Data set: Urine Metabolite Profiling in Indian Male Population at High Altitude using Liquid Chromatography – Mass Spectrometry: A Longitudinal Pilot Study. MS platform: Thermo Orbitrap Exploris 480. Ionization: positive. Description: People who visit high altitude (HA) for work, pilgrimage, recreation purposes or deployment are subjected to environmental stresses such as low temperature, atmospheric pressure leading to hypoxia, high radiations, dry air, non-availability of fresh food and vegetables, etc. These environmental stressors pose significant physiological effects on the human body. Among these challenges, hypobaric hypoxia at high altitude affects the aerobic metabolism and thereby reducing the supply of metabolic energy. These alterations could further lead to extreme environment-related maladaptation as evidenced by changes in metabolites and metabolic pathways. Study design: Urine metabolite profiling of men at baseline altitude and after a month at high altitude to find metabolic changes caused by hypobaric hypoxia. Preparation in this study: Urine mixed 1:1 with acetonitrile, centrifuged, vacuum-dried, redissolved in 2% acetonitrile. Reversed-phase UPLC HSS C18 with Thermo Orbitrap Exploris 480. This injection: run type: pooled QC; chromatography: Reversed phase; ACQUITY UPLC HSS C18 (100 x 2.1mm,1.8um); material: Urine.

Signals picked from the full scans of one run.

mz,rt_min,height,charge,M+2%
130.0651,6.87,2.9e6,-,-
284.1497,6.87,2.3e6,-,-
266.1393,6.87,2.1e6,-,-
163.1120,6.87,2.0e6,-,-
191.1070,6.88,1.0e7,-,-
299.1282,6.88,8.6e6,-,-
532.2220,6.88,6.0e6,-,-
133.0650,6.88,5.9e6,-,-
167.1069,6.88,5.5e6,-,-
478.2289,6.88,5.4e6,-,-
475.1608,6.88,5.2e6,-,-
488.2499,6.88,5.0e6,-,-
208.0971,6.88,4.4e6,-,-
475.2655,6.88,4.2e6,-,-
595.2506,6.88,3.6e6,-,-
288.1267,6.88,3.3e6,-,-
189.0947,6.88,3.2e6,-,-
480.2444,6.88,2.8e6,-,-
402.2128,6.88,2.7e6,-,-
313.1650,6.88,2.2e6,-,-
179.1069,6.88,2.0e6,-,-
410.2030,6.88,2.0e6,-,-
195.1019,6.90,1.6e7,-,-
464.2498,6.90,1.2e7,1,-
195.1382,6.90,1.1e7,-,-
253.1803,6.90,9.2e6,-,-
413.2178,6.90,5.0e6,-,-
502.2289,6.90,4.9e6,-,-
221.1904,6.90,4.7e6,-,-
273.2064,6.90,4.0e6,-,-
466.2654,6.90,3.8e6,-,-
257.1751,6.90,3.8e6,-,-
353.2329,6.90,3.4e6,-,-
431.2285,6.90,3.4e6,-,-
261.1238,6.90,3.3e6,-,-
167.0705,6.90,3.0e6,-,-
402.1766,6.90,3.0e6,-,-
357.1915,6.90,3.0e6,-,-
500.2862,6.90,2.9e6,-,-
449.2389,6.90,2.6e6,-,-
394.2080,6.90,2.5e6,-,-
551.2610,6.90,2.4e6,-,-
415.2333,6.90,2.3e6,-,-
378.2282,6.90,2.3e6,-,-
314.1425,6.90,2.2e6,-,-
385.1501,6.90,2.2e6,-,-
370.1867,6.90,2.2e6,-,-
147.1170,6.90,2.1e6,-,-
209.1540,6.90,1.9e6,-,-
283.1657,6.92,1.6e7,1,9
380.1922,6.92,1.3e7,-,-
595.3500,6.92,1.1e7,-,-
211.1332,6.92,1.1e7,1,-
262.0633,6.92,9.8e6,-,-
462.2342,6.92,9.1e6,1,-
448.2185,6.92,8.7e6,1,-
193.1226,6.92,7.6e6,-,-
591.3186,6.92,7.2e6,-,-
303.1630,6.92,5.0e6,-,-
387.1658,6.92,4.3e6,-,-
454.2079,6.92,4.3e6,-,-
506.2030,6.92,4.1e6,-,-
386.1639,6.92,3.6e6,-,-
447.1980,6.92,3.5e6,-,-
278.1426,6.92,3.4e6,-,-
433.2441,6.92,2.9e6,-,-
203.1797,6.92,2.7e6,-,-
361.1864,6.92,2.6e6,-,-
343.1757,6.92,2.5e6,-,-
329.1964,6.92,2.5e6,-,-
407.2114,6.92,2.2e6,-,-
344.2072,6.92,2.1e6,-,-
187.1331,6.92,1.9e6,-,-
356.2438,6.93,1.7e7,1,-
507.2810,6.93,1.6e7,-,-
515.2244,6.93,1.2e7,-,-
295.1656,6.93,1.1e7,1,-
448.2550,6.93,1.0e7,1,-
165.0912,6.93,1.0e7,-,-
496.2761,6.93,9.0e6,1,-
226.1442,6.93,7.7e6,-,-
489.2702,6.93,7.5e6,-,-
324.1810,6.93,7.3e6,-,-
290.1426,6.93,5.6e6,-,-
312.1810,6.93,4.7e6,-,-
289.1651,6.93,4.5e6,-,-
359.2070,6.93,4.1e6,-,-
323.1857,6.93,4.1e6,-,-
341.1964,6.93,3.9e6,-,-
479.2496,6.93,3.6e6,-,-
365.2328,6.93,3.6e6,-,-
525.2702,6.93,3.5e6,-,-
446.2029,6.93,2.7e6,-,-
318.1375,6.93,2.6e6,-,-
454.2288,6.93,2.4e6,-,-
355.2314,6.93,2.3e6,-,-
574.1962,6.93,2.3e6,-,-
392.2286,6.93,2.1e6,-,-
285.2065,6.93,2.0e6,-,-
455.1904,6.93,1.9e6,-,-
207.1383,6.93,1.9e6,-,-
478.2656,6.95,1.4e7,1,-
422.2028,6.95,8.7e6,-,-
267.1232,6.95,8.7e6,-,-
415.1971,6.95,8.0e6,1,-
219.1747,6.95,6.8e6,-,-
378.1765,6.95,6.5e6,-,-
276.1633,6.95,6.0e6,-,-
219.1383,6.95,5.7e6,-,-
362.2002,6.95,4.5e6,-,-
286.1653,6.95,4.2e6,-,-
268.1548,6.95,3.7e6,-,-
550.3229,6.95,3.6e6,-,-
295.2020,6.95,3.5e6,-,-
494.2604,6.95,3.2e6,-,-
370.1325,6.95,2.7e6,-,-
430.2447,6.95,2.5e6,-,-
345.1915,6.95,2.0e6,-,-
446.2392,6.97,1.2e7,-,-
429.2128,6.97,1.2e7,1,-
433.2077,6.97,9.8e6,1,-
463.1929,6.97,8.6e6,-,-
423.1657,6.97,6.4e6,-,-
522.2916,6.97,5.5e6,-,-
493.2399,6.97,5.5e6,-,-
343.1393,6.97,4.3e6,-,-
249.1125,6.98,1.2e7,-,-
309.1843,6.98,8.3e6,-,-
342.2281,6.98,5.0e6,-,-
147.0808,6.98,4.4e6,-,-
372.2022,6.98,3.9e6,-,-
201.1277,6.98,3.7e6,-,-
430.2078,6.98,2.4e6,-,-
255.1959,6.98,1.9e6,-,-
386.2544,7.00,1.0e7,1,-
226.3710,7.00,9.5e6,-,-
602.3001,7.00,8.4e6,-,-
619.3959,7.00,7.3e6,-,-
311.1931,7.00,7.0e6,-,-
211.1081,7.00,2.4e6,-,-
105.0700,7.00,2.1e6,-,-
131.0857,7.00,1.9e6,-,-
241.1802,7.02,1.4e7,-,-
245.0925,7.02,7.9e6,-,-
524.2501,7.02,6.6e6,-,-
333.2067,7.02,5.0e6,-,-
229.1260,7.02,3.7e6,-,-
396.2386,7.02,2.5e6,-,-
349.2379,7.02,2.2e6,-,-
416.2285,7.02,2.1e6,-,-
423.2062,7.02,2.1e6,-,-
560.3074,7.03,1.7e7,-,-
457.2053,7.03,1.1e7,-,-
246.1526,7.03,8.0e6,-,-
585.3025,7.03,7.5e6,-,-
149.0235,7.03,6.5e6,-,-
205.1590,7.03,6.5e6,-,-
381.1912,7.03,5.6e6,-,-
301.2157,7.03,4.5e6,-,-
441.2240,7.03,3.5e6,-,-
204.0869,7.03,2.4e6,-,-
531.2808,7.03,2.3e6,-,-
548.2822,7.03,2.2e6,-,-
187.1484,7.03,2.1e6,-,-
478.3019,7.03,2.0e6,-,-
490.2653,7.05,1.5e7,1,-
558.2916,7.05,8.7e6,-,-
489.2704,7.05,8.5e6,-,-
632.3645,7.05,8.0e6,-,-
456.1871,7.05,7.7e6,-,-
365.2329,7.05,6.9e6,-,-
495.2558,7.05,6.9e6,-,-
249.1489,7.05,4.5e6,-,-
992.5075,7.05,4.4e6,-,-
428.1923,7.05,3.9e6,-,-
125.0962,7.05,3.4e6,-,-
343.2122,7.05,2.9e6,-,-
312.1809,7.05,2.0e6,-,-
322.1651,7.07,1.4e7,-,-
402.2857,7.07,1.1e7,-,-
130.0653,7.07,1.1e7,-,-
442.2079,7.07,6.8e6,-,-
374.1639,7.07,5.8e6,-,-
424.2006,7.07,5.4e6,-,-
149.0599,7.07,5.2e6,-,-
370.2595,7.07,5.1e6,-,-
290.1790,7.07,5.0e6,-,-
215.1434,7.07,5.0e6,-,-
520.2762,7.07,4.6e6,-,-
466.3169,7.07,4.6e6,-,-
534.2917,7.07,3.9e6,-,-
347.2221,7.07,3.7e6,-,-
270.1703,7.07,2.9e6,-,-
461.2219,7.07,2.2e6,-,-
283.1700,7.07,2.1e6,-,-
443.1555,7.07,2.0e6,-,-
459.2232,7.07,1.9e6,-,-
532.2220,7.08,8.5e6,-,-
398.2544,7.08,7.8e6,1,-
500.2861,7.08,6.9e6,-,-
